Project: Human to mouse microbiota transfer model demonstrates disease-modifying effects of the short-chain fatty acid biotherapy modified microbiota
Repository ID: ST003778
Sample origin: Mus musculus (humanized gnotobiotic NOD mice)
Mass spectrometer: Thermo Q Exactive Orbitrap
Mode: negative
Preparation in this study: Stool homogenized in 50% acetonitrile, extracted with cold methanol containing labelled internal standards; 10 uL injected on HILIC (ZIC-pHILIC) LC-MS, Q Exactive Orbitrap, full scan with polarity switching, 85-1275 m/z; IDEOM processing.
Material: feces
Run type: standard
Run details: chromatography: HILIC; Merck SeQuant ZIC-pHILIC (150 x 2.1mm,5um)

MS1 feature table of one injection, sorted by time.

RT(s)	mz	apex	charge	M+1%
682	289.018	6.0e4	-	-
682	439.852	4.6e4	-	-
682	289.117	4.1e4	-	-
682	100.999	3.4e4	-	-
682	144.955	3.4e4	-	-
682	255.901	3.3e4	-	-
683	288.157	9.4e4	-	-
683	481.842	4.0e4	-	-
684	308.884	4.1e4	-	-
686	235.953	4.5e4	-	-
688	366.951	4.1e4	-	-
689	298.190	4.2e4	-	-
689	168.973	3.3e4	-	-
690	379.881	8.2e4	-	-
690	123.989	8.1e4	-	-
690	485.847	4.6e4	-	-
691	145.971	1.8e5	-	-
691	418.930	1.1e5	-	-
691	648.920	7.4e4	-	-
691	382.937	4.1e4	-	-
691	288.061	3.8e4	-	-
691	205.088	3.8e4	-	-
692	207.945	9.5e4	-	-
692	374.049	4.7e4	-	-
692	287.056	4.5e4	-	-
692	491.909	3.5e4	-	-
693	476.985	1.2e5	-	-
693	313.909	8.2e4	-	-
693	289.125	6.6e4	-	-
693	289.010	5.8e4	-	-
693	626.938	4.5e4	-	-
693	185.963	4.4e4	-	-
693	142.066	3.6e4	-	-
694	471.912	8.0e4	-	-
694	116.050	7.1e4	-	-
694	419.873	6.1e4	-	-
694	146.979	5.5e4	-	-
694	273.917	5.0e4	-	-
694	468.904	4.3e4	-	-
695	436.993	1.4e5	1	24
